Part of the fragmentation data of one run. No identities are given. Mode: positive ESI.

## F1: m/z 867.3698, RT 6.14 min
DOMINANT [50-100%]: 453.1687
INTERMEDIATE [15-50%]: 454.1703 437.1947
MINOR [0-15%]: 829.9818 812.6522 719.0344 645.0024 635.9973 606.5603 603.5266 558.9979 456.6623 456.1579 455.1638 453.2434 449.3978 449.3135 438.1935 353.2119 328.7617 290.3268 258.8526 185.1665 159.0948 158.8993 149.0125 131.0001 109.1012

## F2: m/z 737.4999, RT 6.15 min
DOMINANT [50-100%]: 737.5001
INTERMEDIATE [15-50%]: 438.2016 437.1956
MINOR [0-15%]: 716.0950 696.0082 644.0163 643.0703 636.3383 627.0705 610.7955 595.1564 560.1829 496.3313 493.0419 450.7515 439.1947 437.7925 437.2810 387.0601 324.1429 252.9476 222.8869 186.0738 184.0683 181.0858 164.9292 131.0024 120.9618

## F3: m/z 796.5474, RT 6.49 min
DOMINANT [50-100%]: 796.5433
INTERMEDIATE [15-50%]: 793.2980 760.0168 746.0362 734.0368 702.6370 654.5336 643.1157 635.1104 584.0549 572.1114 473.1503 472.9557 452.1749 437.2644 437.2315 373.1553 344.9669 337.2790 313.2770 222.1160 219.1486 216.1222 215.0802 202.1106 177.1141 164.9292 132.1013

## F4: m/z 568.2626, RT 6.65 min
DOMINANT [50-100%]: 481.2325
INTERMEDIATE [15-50%]: 483.2291 482.2341
MINOR [0-15%]: 516.5411 507.2745 489.0552 486.9255 464.2162 463.2083 463.0477 454.5025 421.2196 379.3050 342.2510 339.3373 337.2387 314.2840 274.1911 244.0889 225.1510 217.9906 200.0472 184.1697 184.0753 142.9471 124.9380 107.0841 51.0019

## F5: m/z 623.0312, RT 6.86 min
DOMINANT [50-100%]: 623.0327 558.0137 540.0052
INTERMEDIATE [15-50%]: 569.2804 559.0192 557.6962 540.0972 477.9939 476.9884 475.9959 457.9805 455.9978 439.0864 416.9729 413.9676 392.8102 373.9578 339.1723 331.9503 331.0178 207.9538 188.9562 185.9516 168.0041 135.9859 125.9947 109.0658 98.1081

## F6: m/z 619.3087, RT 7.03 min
DOMINANT [50-100%]: 619.3107 558.0145 540.0081 477.9887
INTERMEDIATE [15-50%]: 602.0281 598.0986 538.1268 506.3677 478.0921 475.9903 414.9886 411.2956 402.0358 397.8771 385.1811 357.0476 341.3068 336.2939 299.1551 272.9417 268.9857 264.2727 234.9290 211.0498 203.9942 173.0006 155.0118 133.1153

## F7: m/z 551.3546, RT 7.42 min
DOMINANT [50-100%]: 551.3552
INTERMEDIATE [15-50%]: 315.2186
MINOR [0-15%]: 549.3628 545.9948 518.3092 505.0090 492.2697 488.3040 466.2440 399.1832 395.2966 392.2514 367.3223 349.1960 347.0190 340.7927 319.2193 287.1382 274.1484 265.2741 262.1411 243.2853 242.2858 222.2315 173.0426 164.9292 146.1004 100.9500

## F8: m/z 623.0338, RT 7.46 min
DOMINANT [50-100%]: 623.0300 540.0025 477.9988
INTERMEDIATE [15-50%]: 620.3514 586.6230 563.0848 558.0135 542.0352 537.4586 508.4814 478.9828 476.0864 475.9902 455.9824 430.0162 415.9717 413.9642 393.9720 374.0274 370.9582 289.9475 287.9498 267.9403 264.2728 242.2848 231.0684 184.0753 183.9569

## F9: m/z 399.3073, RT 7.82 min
DOMINANT [50-100%]: 399.3081
INTERMEDIATE [15-50%]: 185.9571
MINOR [0-15%]: 384.3232 380.3353 380.2346 354.2473 343.2924 343.2197 340.3523 297.2944 283.2942 230.0903 221.1836 220.1825 219.1160 197.1003 184.0725 174.9934 168.0479 167.9423 166.9520 164.9325 159.0653 145.0737 110.0979 107.0861 98.9863

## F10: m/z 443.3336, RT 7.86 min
DOMINANT [50-100%]: 443.3344
INTERMEDIATE [15-50%]: 340.3168
MINOR [0-15%]: 441.2550 396.4272 384.1087 382.3070 373.1586 347.9597 341.3188 315.1864 298.2135 284.2656 284.1612 283.2574 253.1370 224.9420 204.0650 196.1163 184.0724 170.9126 152.9004 124.1282 120.9027 119.0866 113.0415

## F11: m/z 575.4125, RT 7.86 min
DOMINANT [50-100%]: 575.4136
INTERMEDIATE [15-50%]: 304.1505
MINOR [0-15%]: 533.3091 519.2548 476.2328 467.1456 466.3554 433.1997 423.2370 422.9017 419.2307 407.3018 385.3446 379.1582 365.2751 344.2321 323.0881 283.2639 277.1745 242.2814 231.8181 199.1820 197.0751 185.1149 184.0697 178.9838 157.1125 104.9940

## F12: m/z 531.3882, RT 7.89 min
DOMINANT [50-100%]: 531.3888
INTERMEDIATE [15-50%]: 376.2525 166.8493
MINOR [0-15%]: 529.5244 524.1177 476.9279 476.3420 438.9825 369.3211 361.1950 361.1384 357.1452 349.1847 343.2114 336.2975 321.9418 300.0875 296.3423 249.0173 236.9644 219.0954 214.8702 207.1006 204.0907 191.0662 115.9642 111.1161

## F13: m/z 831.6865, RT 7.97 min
DOMINANT [50-100%]: 184.0734
INTERMEDIATE [15-50%]: 689.6475 630.6323 285.1878 283.0267 266.0272
MINOR [0-15%]: 811.6663 761.2557 676.4395 651.0392 575.5009 551.5331 462.2739 445.0887 439.2285 412.3809 357.2318 340.3011 266.8773 264.2733 186.0802 185.0869 184.0025 166.0646 125.0037 107.0903 96.0419 87.0484

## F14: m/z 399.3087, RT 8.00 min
DOMINANT [50-100%]: 399.3103
INTERMEDIATE [15-50%]: 264.2686
MINOR [0-15%]: 380.3123 296.2981 282.2080 259.7905 225.1660 220.9946 209.9050 202.1135 199.0308 193.1327 185.0854 184.0751 178.1580 162.9871 161.1347 139.0796 135.1113 133.0925 123.1152 94.0671 90.8844

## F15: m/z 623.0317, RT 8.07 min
DOMINANT [50-100%]: 623.0327
INTERMEDIATE [15-50%]: 590.2783 585.2711 558.0225 540.0043 485.4311 478.0203 477.9884 475.9868 455.9775 433.2542 416.9640 416.0788 415.9820 351.9603 332.9596 331.9529 329.9667 262.9496 252.2663 240.9285 186.1443 173.0164 151.1457 146.9763 121.0668 107.9643 97.1086

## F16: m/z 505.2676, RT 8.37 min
DOMINANT [50-100%]: 136.0520
INTERMEDIATE [15-50%]: 139.0539 124.1122
MINOR [0-15%]: 505.2702 503.3628 503.2911 503.2376 502.3784 501.3754 490.3844 461.2706 448.7705 389.1674 375.3052 359.1434 322.0993 319.1095 247.0391 189.1643 140.1413 138.0510 135.9422 123.1135 110.9173 107.0883 101.0579 86.8724 60.0678

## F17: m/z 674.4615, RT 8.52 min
DOMINANT [50-100%]: 527.2993 323.1837 267.1215
INTERMEDIATE [15-50%]: 640.4211 615.2739 528.3148 503.2992 490.2845 471.2431 466.3600 433.1867 415.1772 324.1878 323.1342 268.1419 255.2288 253.9475 237.9784 184.0754 161.0766 107.9539
MINOR [0-15%]: 672.6310 601.3552 380.2849 271.1187 269.1258 268.1191 177.1801

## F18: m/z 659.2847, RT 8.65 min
DOMINANT [50-100%]: 659.2838
MINOR [0-15%]: 657.1648 650.3896 639.4202 638.3199 584.2609 583.2601 551.3199 520.5240 518.4536 495.3658 495.2595 487.3332 482.3653 439.1990 391.1573 320.2961 311.3025 285.2447 264.3210 264.2703 240.8480 204.1048 204.0849 185.0852 184.0747 143.0742 142.9601

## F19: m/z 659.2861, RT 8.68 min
DOMINANT [50-100%]: 659.2858
INTERMEDIATE [15-50%]: 584.2625
MINOR [0-15%]: 631.8679 607.4108 604.5866 590.0557 581.2365 551.3221 495.2611 433.1794 409.3185 395.0949 394.0919 393.3543 391.1654 383.1512 382.1519 264.2921 253.2669 205.0916 204.0879 193.1215 184.0756 176.0627 148.0772 145.0642 109.0991 91.0531

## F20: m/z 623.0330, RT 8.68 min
DOMINANT [50-100%]: 623.0276 540.0037 477.9926 264.2650
INTERMEDIATE [15-50%]: 621.4430 608.0031 604.6122 567.2147 563.5092 558.0189 477.0148 475.9906 458.9972 458.0862 456.0133 449.2795 415.9674 413.9716 397.1522 393.9648 305.2334 292.9235 265.2780 254.1503 253.2732 252.2665 131.9688 98.9823

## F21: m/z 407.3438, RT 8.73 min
DOMINANT [50-100%]: 407.3399
INTERMEDIATE [15-50%]: 256.0042 184.0714 182.1009
MINOR [0-15%]: 405.3465 405.1865 394.0602 369.7260 336.6875 293.1990 269.7914 265.2720 264.2790 264.2564 256.0869 219.0042 184.0994 166.0619 160.1192 157.0129 149.0196 124.9979 121.1039 120.0169 109.0928 105.0674 102.0915 86.0951

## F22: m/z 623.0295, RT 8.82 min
DOMINANT [50-100%]: 623.0309 558.0221 540.0071 477.9841 264.2682
INTERMEDIATE [15-50%]: 541.0102 537.6565 482.8895 478.0791 475.9960 458.4011 393.9748 380.3276 374.9312 350.2814 311.1869 271.2385 265.2722 250.9156 250.2505 229.9245 206.9776 184.0752 161.0968 150.0941 145.0211 111.1203 109.1063

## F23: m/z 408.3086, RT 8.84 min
DOMINANT [50-100%]: 264.2683 250.1805 184.0744 138.9672 108.0450 94.0248
INTERMEDIATE [15-50%]: 371.3914 266.1714 265.2758 258.1178 248.1653 221.1722 215.1358 206.1521 195.1001 195.0215 194.9910 193.1356 192.1452 190.0951 184.9531 182.0847 180.1071 178.1184 150.0847 149.0248 147.1139 124.9952

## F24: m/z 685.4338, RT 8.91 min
DOMINANT [50-100%]: 685.4334 184.0723
MINOR [0-15%]: 660.8702 629.3672 588.3817 578.2469 568.3565 552.3300 503.4021 496.3224 496.2648 495.3485 495.2601 441.3140 440.2039 431.2290 419.2963 405.3269 401.7092 388.9121 355.1122 353.2663 318.2965 281.1171 237.1574 227.0970 186.1823 133.0856

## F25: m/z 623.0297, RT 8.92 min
DOMINANT [50-100%]: 623.0334 264.2673
INTERMEDIATE [15-50%]: 577.6017 563.2499 558.0056 540.0009 485.4047 477.9902 415.9830 413.9751 289.9611 282.2760 265.2717 264.2986 248.9766 190.9701 186.9615 184.0765
MINOR [0-15%]: 603.8881 478.9744 455.9775 394.0211 383.0074 351.9614 335.1249 245.9497 228.9069 207.1350

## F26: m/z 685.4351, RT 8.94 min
DOMINANT [50-100%]: 685.4330
MINOR [0-15%]: 683.4527 682.3929 665.4554 640.4717 589.5056 553.3254 547.4774 443.3583 440.2039 381.2898 371.2224 353.2603 341.3029 317.2051 283.2776 282.2881 268.2787 223.1896 185.0826 184.0745 146.9907 142.0537 133.0924 112.1200 111.1161 107.0738 87.0466

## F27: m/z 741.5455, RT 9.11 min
DOMINANT [50-100%]: 605.5521 603.5349 184.0738
INTERMEDIATE [15-50%]: 697.4987 685.4294 683.4736 682.4775 604.5381 603.6589 603.6044 602.5316 601.5234 599.4969 578.5245 559.4853 558.4843 437.8094 265.2552 263.2411 201.1257 164.0065 146.9802 110.1022
MINOR [0-15%]: 577.5035 337.2733 291.2320 249.1337 109.1054

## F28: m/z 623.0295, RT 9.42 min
DOMINANT [50-100%]: 623.0286 540.0035 264.2697
INTERMEDIATE [15-50%]: 558.0537 529.3647 478.9751 477.9863 477.5058 457.9886 393.9761 381.3132 373.7661 340.3636 334.9332 311.9485 309.2719 283.3178 282.2767 266.9521 255.2322 252.2699 236.2369 208.0200 207.9713 184.0754 117.0930 88.8680 87.0485

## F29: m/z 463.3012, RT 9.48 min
DOMINANT [50-100%]: 461.4073 445.2645 407.2209 405.0953 383.1596 367.3342 351.9842 351.1791 349.8468 327.1745 303.1329 217.0820 201.0384 186.0984 174.9858 109.1034 101.0600
INTERMEDIATE [15-50%]: 461.5525 461.0273 460.3788 406.8175 406.3445 400.9013 387.2522 352.2080 250.1200 212.1692

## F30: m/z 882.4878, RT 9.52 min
DOMINANT [50-100%]: 305.9791
INTERMEDIATE [15-50%]: 882.4875 880.4743 306.9842 283.9998 283.0213 221.1363 184.0757 146.9810
MINOR [0-15%]: 879.5734 862.5714 850.4707 782.5558 661.4730 582.2688 578.5239 541.1837 539.3124 468.4099 367.1697 313.1537 307.9796 306.0222 275.9780 268.2428 268.0017 203.0640 161.0993

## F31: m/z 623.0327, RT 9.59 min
DOMINANT [50-100%]: 623.0331 540.0109 415.9795 264.2664 252.2713
INTERMEDIATE [15-50%]: 621.3636 604.6093 569.3281 558.0142 520.4471 478.9878 477.9803 455.1807 413.9728 331.9445 311.9576 282.2802 267.1435 265.2774 265.2573 220.9914 219.1808 211.2144 179.2180 118.0089 111.1140 83.0866 75.9952

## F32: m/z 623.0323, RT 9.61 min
DOMINANT [50-100%]: 623.0275 540.0062 264.2672
INTERMEDIATE [15-50%]: 558.0198 477.9913 475.9938 455.9893 415.9717 395.8142 347.1186 340.3676 292.9336 289.9473 283.2828 282.2846 269.9416 265.2673 184.0752 115.0818
MINOR [0-15%]: 619.4918 619.3567 542.0116 390.2654 274.1449 255.2288 233.1791 214.2616 114.1263

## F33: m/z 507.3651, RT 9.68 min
DOMINANT [50-100%]: 507.3660 256.2646
INTERMEDIATE [15-50%]: 500.0847 493.0461 473.8811 464.3618 463.3488 377.2520 370.3266 358.8190 332.2597 324.3146 319.1304 313.1924 294.0916 284.3391 265.3143 252.2682 251.1266 249.1114 242.2891 241.2277 229.1505 209.1625 207.9425 181.0804 153.0554 88.0733

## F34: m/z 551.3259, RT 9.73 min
DOMINANT [50-100%]: 551.3251
INTERMEDIATE [15-50%]: 265.2727 264.2687
MINOR [0-15%]: 507.5227 494.0222 489.2049 450.7219 411.4651 391.2711 347.3004 338.3056 282.2816 271.3186 271.2564 270.2784 268.2690 252.2705 237.1145 201.1312 185.8840 184.0780 177.1121 170.1133 151.1457 145.1026 133.0879 111.1182 89.0499

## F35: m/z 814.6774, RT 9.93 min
DOMINANT [50-100%]: 184.0741
INTERMEDIATE [15-50%]: 264.2699
MINOR [0-15%]: 812.5281 797.6622 796.6725 756.5604 641.4131 636.6268 635.6141 634.6103 620.6235 617.6056 616.5994 606.5703 490.4237 457.2659 417.2379 354.3935 352.3644 265.2674 252.2710 239.0930 207.9966 186.0829 185.0762 177.1724 160.0214 133.0948

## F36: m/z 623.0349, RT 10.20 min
DOMINANT [50-100%]: 623.0293 264.2701 252.2682
INTERMEDIATE [15-50%]: 621.4525 621.4083 621.2100 620.6305 620.4476 620.3747 620.1240 619.5118 605.7210 605.5996 604.6060 457.9756 379.2545 367.2459 341.1853 310.3073 309.2053 283.2831 283.1737 282.2780 265.2711 262.2600 117.0908 115.0733 97.1026

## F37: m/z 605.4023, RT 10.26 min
DOMINANT [50-100%]: 605.4059
INTERMEDIATE [15-50%]: 603.4064 546.3763 545.3771 495.2682 493.2740 225.0752 207.0673 179.0693 161.0584
MINOR [0-15%]: 585.4397 545.4565 496.2673 492.3274 489.3115 439.2039 433.8670 433.2629 417.2305 390.8514 382.1626 363.1649 264.1664 247.2422 197.0783 162.0595 161.0901 81.0698

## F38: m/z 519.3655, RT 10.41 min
DOMINANT [50-100%]: 519.3657
INTERMEDIATE [15-50%]: 407.2378 363.1659 307.1104 270.2776 251.0458
MINOR [0-15%]: 517.5381 517.4590 517.3577 517.2640 500.4073 459.3762 433.4359 409.2381 363.3252 295.1391 292.2774 282.2813 278.1087 270.3182 254.0362 253.2637 253.0423 245.2331 242.2785 206.1976 100.0730 82.9436

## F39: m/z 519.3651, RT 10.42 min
DOMINANT [50-100%]: 519.3673
INTERMEDIATE [15-50%]: 517.3346 463.3052 407.2414 363.1729 333.1653 307.1045
MINOR [0-15%]: 517.4406 517.3740 516.5123 516.4234 516.3602 471.2925 419.2350 409.2421 408.2374 366.1838 364.3261 364.2123 364.1857 318.8711 308.1141 288.2338 281.2836 266.2767 253.0466 251.0461 111.0783

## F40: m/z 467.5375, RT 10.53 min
DOMINANT [50-100%]: 467.5388
INTERMEDIATE [15-50%]: 465.3477 464.1734 424.3588 422.3465 407.7357 368.3898 347.7599 336.2867 329.1618 328.3221 326.3062 295.1802 282.3081 280.2907 270.2718 256.2685 254.9813 244.1045 243.2945 242.2820 239.1052 202.0654 160.0188 112.1137 111.0449 109.1053 99.0793

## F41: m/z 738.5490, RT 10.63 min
DOMINANT [50-100%]: 738.5493
INTERMEDIATE [15-50%]: 184.0745
MINOR [0-15%]: 736.4562 735.5430 735.4664 670.0751 615.5113 600.4991 577.5232 528.7659 445.2987 433.2294 424.3795 379.1620 371.3796 330.2810 313.2733 312.2295 305.1190 303.1396 225.0467 185.0805 167.1500 165.0876 164.0087 133.0879 120.9641 88.0473

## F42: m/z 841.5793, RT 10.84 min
DOMINANT [50-100%]: 203.1256 200.1217 87.0456
INTERMEDIATE [15-50%]: 838.6537 837.6584 825.6808 782.5839 780.5593 399.2378 294.2214 261.1697 258.1637 233.1752 229.1430 204.1278 184.0687 145.0851 81.0303
MINOR [0-15%]: 691.7825 669.9309 647.4028 611.4148 458.2796 264.1888 262.1723 256.1667 177.1247 88.0473

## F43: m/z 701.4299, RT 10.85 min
DOMINANT [50-100%]: 701.4298
INTERMEDIATE [15-50%]: 184.0744
MINOR [0-15%]: 699.5589 699.5137 699.4405 682.5444 663.4337 641.5102 603.5664 601.3708 589.3208 564.8463 560.6164 466.4896 282.2784 264.2699 256.2656 252.2686 231.1623 227.2111 185.0775 183.8113 171.1027 117.0910 104.1040 87.0448 86.1052 77.9889

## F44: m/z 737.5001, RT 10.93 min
DOMINANT [50-100%]: 184.0743
INTERMEDIATE [15-50%]: 735.5613 735.4554 734.4911 679.4493 619.5233 597.4782 576.5075 511.2659 321.1040 317.1906 313.2766 239.2341 164.0082
MINOR [0-15%]: 737.4937 733.4811 623.3785 617.5339 575.5056 574.3760 572.4486 496.4945 477.1897 461.3506 414.2475 215.1440 125.0024 86.0958

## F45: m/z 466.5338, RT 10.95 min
DOMINANT [50-100%]: 466.5302
MINOR [0-15%]: 464.4776 464.3813 425.3012 424.3834 424.0845 414.1145 406.3681 379.8047 379.3167 311.2888 304.7822 299.0796 270.3209 267.0917 254.2899 242.2786 237.1482 229.2379 228.9941 216.9236 214.2589 209.0908 162.0672 136.9660 133.0856 109.1053 97.1007

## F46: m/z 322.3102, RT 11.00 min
DOMINANT [50-100%]: 322.3102
MINOR [0-15%]: 303.1497 295.0708 294.2860 282.3114 250.2107 220.8763 211.1278 207.1006 166.1209 110.0628 97.0497

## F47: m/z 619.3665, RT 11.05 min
DOMINANT [50-100%]: 619.3613
INTERMEDIATE [15-50%]: 616.5854 558.0122 539.9999 457.9879 455.9854 351.9572 289.9370
MINOR [0-15%]: 604.5811 603.4476 573.3682 496.0028 483.2211 478.0066 432.2733 374.0115 354.9394 339.3369 292.9164 290.9194 285.1905 270.9221 267.1043 264.2704 247.9329 233.1486 217.1224 163.1315

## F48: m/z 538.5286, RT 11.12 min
DOMINANT [50-100%]: 282.2774
INTERMEDIATE [15-50%]: 536.5771 283.2820 264.2709
MINOR [0-15%]: 536.4946 535.5466 408.8015 359.1799 336.8001 318.7961 311.2983 304.9863 300.3116 284.2832 283.1565 281.2967 270.1765 265.2701 264.3142 262.8555 256.2625 256.2581 254.2777 252.2703 211.0928 163.1162 116.0646 51.9846

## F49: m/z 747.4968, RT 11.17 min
DOMINANT [50-100%]: 747.4972 184.0744
INTERMEDIATE [15-50%]: 709.3189 689.1766 687.6484 620.5225 616.5674 606.5559 605.5531 604.5380 603.5364 576.3466 377.2255 307.2863 269.1328 269.1021 268.2730 263.2432 251.0928 233.1674 233.0794 227.1242 222.1339 203.1295 177.1249 175.0936 95.0871 81.0716

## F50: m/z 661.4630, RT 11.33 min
DOMINANT [50-100%]: 661.4647
INTERMEDIATE [15-50%]: 601.4450 549.3392 377.1921 225.0753
MINOR [0-15%]: 659.4495 658.4878 649.4012 620.4765 607.3932 605.4760 603.4698 602.4545 602.4203 559.7212 550.3429 495.2780 490.3216 468.9174 355.2091 339.7326 271.0465 262.2502 228.2124 216.9146 189.0108 164.9162 161.0640

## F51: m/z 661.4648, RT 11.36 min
DOMINANT [50-100%]: 661.4633
INTERMEDIATE [15-50%]: 549.3374 227.0878 225.0748
MINOR [0-15%]: 659.5137 658.5009 603.4586 602.6037 601.4365 547.4352 489.3134 439.2241 398.9487 324.3181 276.2323 247.2012 243.0905 208.0715 207.1034 207.0655 197.0767 189.0547 181.0750 179.0749 165.0567 161.0581 155.1009 133.0648

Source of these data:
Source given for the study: Homo sapiens
Instrument: maXis
Preparation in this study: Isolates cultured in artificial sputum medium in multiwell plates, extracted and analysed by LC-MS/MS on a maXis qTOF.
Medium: artificial sputum medium
Material: culture
Dataset: CF Strains ASM Media
Keywords: Cystic Fibrosis, isolates, pathogen
